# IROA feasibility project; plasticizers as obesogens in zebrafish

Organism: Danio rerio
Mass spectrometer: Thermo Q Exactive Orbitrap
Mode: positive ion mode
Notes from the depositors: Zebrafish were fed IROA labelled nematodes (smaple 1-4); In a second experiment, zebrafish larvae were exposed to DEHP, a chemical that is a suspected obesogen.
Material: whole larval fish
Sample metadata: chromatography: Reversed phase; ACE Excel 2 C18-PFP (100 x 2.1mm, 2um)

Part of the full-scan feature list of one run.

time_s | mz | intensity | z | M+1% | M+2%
41 | 323.032 | 1.2e5 | - | - | -
41 | 218.983 | 1.1e5 | - | - | -
41 | 158.092 | 8.8e4 | - | - | -
41 | 130.098 | 8.7e4 | - | - | -
41 | 239.936 | 8.6e4 | - | - | -
41 | 372.883 | 8.4e4 | - | - | -
41 | 129.576 | 7.8e4 | - | - | -
41 | 334.897 | 5.8e4 | - | - | -
41 | 145.097 | 5.4e4 | - | - | -
41 | 162.019 | 4.9e4 | - | - | -
41 | 181.070 | 4.8e4 | - | - | -
41 | 95.060 | 4.7e4 | - | - | -
41 | 136.931 | 3.3e5 | - | - | -
41 | 294.905 | 2.9e5 | - | - | -
41 | 193.929 | 2.4e5 | - | - | -
41 | 163.977 | 2.4e5 | - | - | -
41 | 154.058 | 2.4e5 | 2 | 17 | -
41 | 273.047 | 1.9e5 | - | - | -
41 | 236.927 | 1.8e5 | - | - | -
41 | 86.065 | 1.7e5 | - | - | -
41 | 87.055 | 1.7e5 | - | - | -
41 | 128.006 | 1.7e5 | - | - | -
41 | 262.140 | 1.4e5 | - | - | -
41 | 234.908 | 1.3e5 | - | - | -
41 | 187.118 | 1.2e5 | - | - | -
41 | 291.906 | 1.2e5 | - | - | -
41 | 366.080 | 1.1e5 | - | - | -
41 | 284.078 | 1.1e5 | - | - | -
41 | 269.976 | 1.0e5 | - | - | -
41 | 203.129 | 9.3e4 | - | - | -
41 | 200.947 | 8.8e4 | - | - | -
41 | 211.940 | 8.7e4 | - | - | -
41 | 279.048 | 8.3e4 | - | - | -
41 | 113.053 | 7.9e4 | - | - | -
41 | 107.047 | 7.5e4 | - | - | -
41 | 107.493 | 7.2e4 | - | - | -
41 | 295.904 | 6.8e4 | - | - | -
41 | 257.124 | 6.6e4 | - | - | -
41 | 336.069 | 6.3e4 | - | - | -
41 | 130.509 | 6.3e4 | - | - | -
41 | 407.919 | 6.3e4 | - | - | -
41 | 136.482 | 6.1e4 | - | - | -
41 | 421.009 | 5.9e4 | - | - | -
41 | 85.059 | 5.5e4 | - | - | -
41 | 111.012 | 5.2e4 | - | - | -
41 | 210.932 | 5.1e4 | - | - | -
41 | 185.960 | 4.8e4 | - | - | -
41 | 154.941 | 3.6e5 | - | - | -
41 | 121.012 | 2.9e5 | - | - | -
41 | 155.043 | 2.9e5 | - | - | -
41 | 252.917 | 2.5e5 | - | - | -
41 | 275.934 | 2.1e5 | - | - | -
41 | 201.054 | 1.4e5 | - | - | -
41 | 332.884 | 1.4e5 | - | - | -
41 | 113.107 | 1.3e5 | - | - | -
41 | 207.005 | 1.3e5 | - | - | -
41 | 197.988 | 1.2e5 | - | - | -
41 | 176.962 | 1.0e5 | - | - | -
41 | 234.956 | 9.1e4 | - | - | -
41 | 84.064 | 8.9e4 | - | - | -
41 | 430.861 | 8.7e4 | - | - | -
41 | 241.974 | 7.4e4 | - | - | -
41 | 147.476 | 7.3e4 | - | - | -
41 | 314.904 | 7.2e4 | - | - | -
41 | 182.936 | 6.6e4 | - | - | -
41 | 186.101 | 6.3e4 | - | - | -
41 | 205.118 | 5.4e4 | - | - | -
41 | 116.498 | 4.8e4 | - | - | -
41 | 207.985 | 4.6e4 | - | - | -
41 | 116.011 | 3.0e5 | - | - | -
41 | 231.064 | 2.6e5 | - | - | -
41 | 109.029 | 2.1e5 | - | - | -
41 | 216.063 | 2.1e5 | - | - | -
41 | 74.023 | 2.0e5 | - | - | -
41 | 243.026 | 1.8e5 | 1 | 9 | -
41 | 170.011 | 1.7e5 | - | - | -
41 | 223.998 | 1.5e5 | - | - | -
41 | 223.963 | 1.5e5 | - | - | -
41 | 145.061 | 1.4e5 | - | - | -
41 | 112.006 | 1.2e5 | - | - | -
41 | 149.487 | 9.6e4 | - | - | -
41 | 132.520 | 8.0e4 | - | - | -
41 | 190.082 | 7.7e4 | - | - | -
41 | 140.482 | 6.8e4 | - | - | -
41 | 279.956 | 6.1e4 | - | - | -
41 | 359.921 | 5.6e4 | - | - | -
41 | 169.986 | 5.4e4 | - | - | -
41 | 213.978 | 5.2e4 | - | - | -
41 | 270.928 | 5.1e4 | - | - | -
41 | 392.882 | 5.0e4 | - | - | -
42 | 171.005 | 2.0e5 | - | - | -
42 | 140.011 | 1.6e5 | - | - | -
42 | 120.077 | 1.4e5 | - | - | -
42 | 251.035 | 1.3e5 | - | - | -
42 | 329.942 | 1.2e5 | - | - | -
42 | 259.059 | 1.1e5 | - | - | -
42 | 108.011 | 7.3e4 | - | - | -
42 | 278.063 | 5.9e4 | - | - | -
42 | 116.995 | 8.5e4 | - | - | -
42 | 129.066 | 7.3e4 | - | - | -
42 | 158.021 | 5.1e4 | - | - | -
42 | 185.032 | 1.8e5 | - | - | -
42 | 195.003 | 9.3e4 | - | - | -
42 | 119.081 | 1.6e5 | - | - | -
42 | 215.069 | 1.5e5 | - | - | -
42 | 229.906 | 8.2e4 | - | - | -
42 | 283.000 | 1.4e5 | - | - | -
42 | 152.031 | 1.0e5 | - | - | -
42 | 380.977 | 9.1e4 | - | - | -
42 | 115.039 | 7.5e4 | - | - | -
42 | 204.995 | 4.7e4 | - | - | -
43 | 91.058 | 3.8e5 | 1 | 14 | -
43 | 106.086 | 3.4e5 | - | - | -
43 | 170.092 | 2.9e5 | - | - | -
43 | 172.957 | 2.3e5 | - | - | -
43 | 175.143 | 2.3e5 | - | - | -
43 | 231.028 | 1.7e5 | - | - | -
43 | 142.048 | 1.7e5 | - | - | -
43 | 151.047 | 9.1e4 | - | - | -
43 | 293.145 | 8.4e4 | - | - | -
43 | 206.124 | 7.7e4 | - | - | -
43 | 174.953 | 7.6e4 | - | - | -
43 | 245.079 | 6.7e4 | - | - | -
43 | 91.052 | 6.4e4 | - | - | -
43 | 149.940 | 5.6e4 | - | - | -
43 | 233.026 | 5.5e4 | - | - | -
43 | 331.091 | 4.6e4 | - | - | -
43 | 131.047 | 8.0e4 | - | - | -
43 | 75.031 | 5.5e4 | - | - | -
43 | 228.071 | 4.7e4 | - | - | -
43 | 269.018 | 2.0e5 | - | - | -
43 | 316.993 | 9.7e4 | - | - | -
43 | 140.995 | 8.8e4 | - | - | -
43 | 220.093 | 8.6e4 | - | - | -
43 | 145.050 | 3.8e5 | 1 | 9 | -
43 | 127.039 | 3.6e5 | 1 | 4 | -
43 | 265.023 | 2.6e5 | 1 | 7 | -
43 | 168.006 | 1.6e5 | - | - | -
43 | 206.055 | 1.1e5 | - | - | -
43 | 141.032 | 8.8e4 | - | - | -
43 | 208.982 | 7.7e4 | - | - | -
43 | 191.039 | 7.6e4 | - | - | -
43 | 129.055 | 7.2e4 | - | - | -
43 | 159.001 | 6.8e4 | - | - | -
43 | 177.086 | 6.3e4 | - | - | -
43 | 270.118 | 6.2e4 | - | - | -
43 | 93.065 | 5.0e4 | - | - | -
43 | 285.118 | 1.5e5 | - | - | -
43 | 119.018 | 1.0e5 | - | - | -
43 | 280.995 | 9.1e4 | - | - | -
43 | 152.037 | 8.1e4 | - | - | -
43 | 142.496 | 7.3e4 | - | - | -
43 | 219.026 | 6.8e4 | - | - | -
43 | 287.063 | 6.8e4 | - | - | -
43 | 121.062 | 5.4e4 | - | - | -
43 | 111.055 | 5.0e4 | - | - | -
43 | 138.512 | 5.0e4 | - | - | -
44 | 130.526 | 3.8e5 | - | - | -
44 | 148.536 | 2.1e5 | - | - | -
44 | 140.033 | 1.5e5 | - | - | -
44 | 179.514 | 6.4e4 | - | - | -
44 | 160.044 | 5.7e4 | - | - | -
44 | 121.520 | 5.3e4 | - | - | -
44 | 85.028 | 2.9e5 | - | - | -
44 | 151.039 | 2.4e5 | 2 | 16 | -
44 | 163.060 | 2.0e5 | - | - | -
44 | 128.023 | 1.3e5 | - | - | -
44 | 150.038 | 6.9e4 | - | - | -
44 | 110.012 | 5.5e4 | - | - | -
44 | 98.512 | 2.8e5 | - | - | -
44 | 134.081 | 1.0e5 | - | - | -
44 | 173.034 | 9.6e4 | - | - | -
44 | 204.017 | 8.6e4 | - | - | -
44 | 138.581 | 5.8e4 | - | - | -
44 | 366.070 | 5.0e4 | - | - | -
45 | 131.034 | 1.5e5 | - | - | -
45 | 152.520 | 9.1e4 | - | - | -
45 | 229.031 | 9.1e4 | - | - | -
45 | 164.028 | 8.6e4 | - | - | -
45 | 284.105 | 8.2e4 | - | - | -
45 | 161.526 | 7.4e4 | - | - | -
45 | 88.521 | 6.2e4 | - | - | -
45 | 119.045 | 5.8e4 | - | - | -
45 | 333.060 | 5.6e4 | - | - | -
45 | 149.057 | 2.5e5 | - | - | -
45 | 326.107 | 1.4e5 | - | - | -
45 | 142.976 | 1.1e5 | - | - | -
45 | 224.076 | 1.0e5 | - | - | -
45 | 186.007 | 5.8e4 | - | - | -
45 | 157.537 | 5.1e4 | - | - | -
45 | 121.072 | 2.0e5 | - | - | -
45 | 204.097 | 1.6e5 | - | - | -
45 | 189.039 | 1.3e5 | - | - | -
45 | 221.076 | 7.5e4 | - | - | -
45 | 124.526 | 7.3e4 | - | - | -
45 | 199.044 | 6.7e4 | - | - | -
45 | 164.109 | 6.4e4 | - | - | -
45 | 184.003 | 5.3e4 | - | - | -
45 | 134.056 | 5.2e4 | - | - | -
45 | 227.034 | 5.0e4 | - | - | -
45 | 232.012 | 4.9e4 | - | - | -
45 | 166.543 | 4.6e4 | - | - | -
45 | 177.062 | 2.9e5 | - | - | -
45 | 216.072 | 1.5e5 | - | - | -
45 | 83.022 | 1.3e5 | - | - | -
45 | 234.108 | 7.9e4 | - | - | -
45 | 160.987 | 7.6e4 | - | - | -
45 | 204.009 | 1.2e5 | - | - | -
45 | 75.026 | 8.7e4 | - | - | -
45 | 161.092 | 8.2e4 | - | - | -
45 | 331.099 | 6.0e4 | - | - | -
45 | 113.071 | 5.4e4 | - | - | -
45 | 147.112 | 5.0e4 | - | - | -
46 | 189.134 | 3.7e5 | 1 | 7 | -
46 | 198.084 | 3.3e5 | - | - | -
46 | 150.112 | 2.7e5 | - | - | -
46 | 191.065 | 2.1e5 | - | - | -
46 | 173.042 | 8.0e4 | - | - | -
46 | 280.092 | 6.8e4 | - | - | -
46 | 490.176 | 6.4e4 | - | - | -
46 | 353.080 | 6.2e4 | - | - | -
46 | 214.058 | 4.9e4 | - | - | -
46 | 120.514 | 4.9e4 | - | - | -
46 | 132.022 | 4.5e4 | - | - | -
46 | 76.076 | 1.8e5 | - | - | -
46 | 248.087 | 1.4e5 | - | - | -
46 | 136.097 | 1.2e5 | - | - | -
46 | 117.518 | 6.3e4 | - | - | -
46 | 530.151 | 5.8e4 | - | - | -
46 | 177.007 | 3.2e5 | 1 | 6 | -
46 | 207.097 | 1.8e5 | - | - | -
46 | 192.979 | 1.6e5 | - | - | -
46 | 112.028 | 1.6e5 | - | - | -
46 | 119.034 | 1.2e5 | - | - | -
46 | 146.081 | 7.8e4 | - | - | -
46 | 95.523 | 3.9e5 | - | - | -
46 | 365.105 | 3.5e5 | 1 | 13 | -
46 | 93.055 | 2.3e5 | - | - | -
46 | 164.128 | 2.1e5 | - | - | -
46 | 237.062 | 1.5e5 | - | - | -
46 | 75.044 | 9.5e4 | - | - | -
46 | 107.031 | 8.4e4 | - | - | -
46 | 126.523 | 8.1e4 | - | - | -
46 | 306.213 | 5.4e4 | - | - | -
46 | 93.020 | 4.8e4 | - | - | -
47 | 200.044 | 2.6e5 | 2 | 18 | -
47 | 175.143 | 2.4e5 | - | - | -
47 | 177.134 | 1.9e5 | - | - | -
47 | 220.557 | 1.1e5 | 2 | 21 | -
47 | 143.063 | 1.1e5 | - | - | -
47 | 274.092 | 8.5e4 | - | - | -
47 | 191.038 | 6.6e4 | - | - | -
47 | 113.034 | 6.4e4 | - | - | -
47 | 289.161 | 5.5e4 | - | - | -
47 | 427.076 | 4.5e4 | - | - | -
47 | 168.990 | 1.4e5 | - | - | -
47 | 237.180 | 1.1e5 | - | - | -
47 | 172.082 | 9.6e4 | - | - | -
47 | 183.539 | 5.4e4 | - | - | -
47 | 356.075 | 2.1e5 | 1 | 16 | -
47 | 281.207 | 8.5e4 | - | - | -
47 | 195.047 | 2.2e5 | - | - | -
47 | 273.120 | 1.7e5 | - | - | -
47 | 292.103 | 1.1e5 | - | - | -
47 | 145.026 | 6.2e4 | - | - | -
47 | 158.040 | 5.7e4 | - | - | -
47 | 160.054 | 5.1e4 | - | - | -
47 | 154.026 | 4.9e4 | - | - | -
47 | 132.102 | 4.9e4 | - | - | -
47 | 86.060 | 3.2e5 | - | - | -
47 | 291.130 | 1.4e5 | - | - | -
47 | 143.579 | 9.3e4 | - | - | -
47 | 332.093 | 6.6e4 | - | - | -
47 | 206.520 | 5.7e4 | - | - | -
47 | 119.516 | 5.5e4 | - | - | -
48 | 119.083 | 3.9e5 | - | - | -
48 | 181.033 | 2.2e5 | - | - | -
48 | 136.508 | 6.3e4 | - | - | -
48 | 117.013 | 5.2e4 | - | - | -
48 | 137.527 | 2.9e5 | - | - | -
48 | 116.046 | 2.7e5 | - | - | -
48 | 205.081 | 1.3e5 | - | - | -
48 | 79.520 | 1.0e5 | - | - | -
48 | 102.013 | 6.1e4 | - | - | -
48 | 149.034 | 6.1e4 | - | - | -
48 | 114.055 | 1.3e5 | - | - | -
48 | 148.043 | 1.3e5 | - | - | -
48 | 132.004 | 8.5e4 | - | - | -
48 | 202.039 | 7.2e4 | - | - | -
48 | 91.524 | 5.9e4 | - | - | -
48 | 223.987 | 6.4e4 | - | - | -
48 | 182.067 | 6.2e4 | - | - | -
48 | 70.514 | 5.1e4 | - | - | -
48 | 222.096 | 5.0e4 | - | - | -
48 | 177.087 | 3.6e5 | - | - | -
48 | 105.104 | 2.8e5 | - | - | -
48 | 198.062 | 1.1e5 | - | - | -
48 | 333.074 | 9.0e4 | - | - | -
49 | 187.024 | 2.4e5 | - | - | -
49 | 240.071 | 1.5e5 | - | - | -
49 | 117.055 | 1.3e5 | - | - | -
49 | 150.022 | 8.8e4 | - | - | -
49 | 207.207 | 7.9e4 | - | - | -
49 | 245.026 | 7.7e4 | - | - | -
49 | 198.097 | 7.1e4 | - | - | -
49 | 191.102 | 2.5e5 | 1 | 5 | -
49 | 160.518 | 1.2e5 | - | - | -
49 | 169.013 | 9.2e4 | - | - | -
49 | 226.055 | 8.7e4 | - | - | -
49 | 203.052 | 8.6e4 | - | - | -
49 | 191.018 | 8.2e4 | - | - | -
49 | 130.526 | 5.5e4 | - | - | -
49 | 126.972 | 4.7e4 | - | - | -
49 | 222.060 | 4.5e4 | - | - | -
49 | 115.087 | 2.7e5 | - | - | -
49 | 292.577 | 7.7e4 | - | - | -
49 | 153.510 | 4.8e4 | - | - | -
50 | 163.060 | 2.1e5 | - | - | -
50 | 243.183 | 1.8e5 | - | - | -
50 | 182.048 | 1.3e5 | - | - | -
50 | 245.179 | 6.5e4 | - | - | -
50 | 99.044 | 6.0e4 | - | - | -
50 | 92.522 | 1.7e5 | - | - | -
50 | 102.536 | 5.5e4 | - | - | -
50 | 262.103 | 5.3e4 | - | - | -
50 | 321.054 | 5.0e4 | 2 | 20 | -
50 | 109.028 | 1.2e5 | - | - | -
50 | 200.076 | 5.9e4 | - | - | -
50 | 138.052 | 3.0e5 | 1 | 7 | -
50 | 177.039 | 2.1e5 | 2 | 19 | -
50 | 117.068 | 1.5e5 | - | - | -
50 | 131.034 | 6.4e4 | - | - | -
50 | 298.096 | 5.7e4 | - | - | -
50 | 146.520 | 8.9e4 | - | - | -
50 | 274.061 | 7.8e4 | - | - | -
50 | 271.045 | 7.7e4 | 2 | 23 | -
50 | 221.112 | 6.4e4 | - | - | -
50 | 559.095 | 5.6e4 | - | - | -
50 | 217.031 | 4.7e4 | - | - | -
50 | 301.582 | 4.7e4 | 2 | 62 | -
51 | 298.113 | 2.3e5 | 1 | 12 | -
51 | 280.050 | 1.9e5 | 2 | 26 | -
51 | 524.147 | 1.9e5 | 2 | 43 | -
51 | 129.102 | 1.2e5 | - | - | -
51 | 264.076 | 1.0e5 | 1 | 21 | -
51 | 487.164 | 9.1e4 | - | - | -
51 | 589.127 | 9.0e4 | 1 | 24 | -
51 | 189.046 | 6.3e4 | - | - | -
51 | 211.551 | 9.2e4 | 2 | 30 | -
51 | 644.237 | 6.3e4 | - | - | -
51 | 188.103 | 4.9e4 | - | - | -
51 | 257.074 | 1.0e5 | - | - | -
51 | 360.149 | 9.5e4 | 1 | 18 | -
51 | 482.185 | 7.8e4 | 1 | 30 | -
51 | 112.050 | 6.5e4 | - | - | -
51 | 168.065 | 4.6e4 | - | - | -
51 | 200.044 | 1.5e5 | 2 | 18 | -
51 | 129.066 | 8.6e4 | - | - | -
51 | 248.124 | 4.5e4 | - | - | -
52 | 199.063 | 1.4e5 | - | - | -
52 | 658.226 | 6.6e4 | - | - | -
52 | 191.038 | 6.4e4 | - | - | -
52 | 496.175 | 6.2e4 | - | - | -
52 | 608.089 | 4.9e4 | - | - | -
52 | 161.092 | 1.7e5 | - | - | -
52 | 204.086 | 1.4e5 | - | - | -
52 | 271.138 | 2.5e5 | - | - | -
52 | 79.520 | 9.6e4 | - | - | -
52 | 245.061 | 7.6e4 | - | - | -
53 | 142.962 | 7.4e4 | - | - | -
53 | 112.062 | 6.1e4 | - | - | -
53 | 235.092 | 1.8e5 | - | - | -
53 | 81.014 | 7.6e4 | - | - | -
53 | 419.217 | 7.3e4 | - | - | -
53 | 157.077 | 1.8e5 | - | - | -
53 | 136.092 | 1.6e5 | - | - | -
53 | 175.107 | 9.2e4 | - | - | -
53 | 252.175 | 9.1e4 | - | - | -
53 | 97.968 | 5.1e4 | - | - | -
53 | 266.164 | 3.7e5 | 1 | 11 | -
53 | 276.118 | 2.4e5 | 1 | 9 | -
53 | 117.102 | 2.2e5 | - | - | -
53 | 72.055 | 1.7e5 | - | - | -
53 | 288.147 | 1.6e5 | - | - | -
53 | 144.066 | 1.5e5 | - | - | -
53 | 216.029 | 1.3e5 | - | - | -
53 | 106.086 | 1.2e5 | - | - | -
53 | 87.078 | 1.2e5 | - | - | -
53 | 100.076 | 5.1e4 | - | - | -
53 | 116.107 | 3.5e5 | - | - | -
53 | 416.196 | 2.1e5 | - | - | -
53 | 547.266 | 5.1e4 | - | - | -
53 | 176.041 | 4.7e4 | - | - | -
54 | 187.024 | 2.0e5 | - | - | -
54 | 180.990 | 1.1e5 | - | - | -
54 | 173.042 | 8.5e4 | - | - | -
54 | 214.051 | 7.6e4 | - | - | -
54 | 172.026 | 5.2e4 | - | - | -
54 | 187.071 | 4.7e4 | - | - | -
54 | 160.133 | 4.6e4 | - | - | -
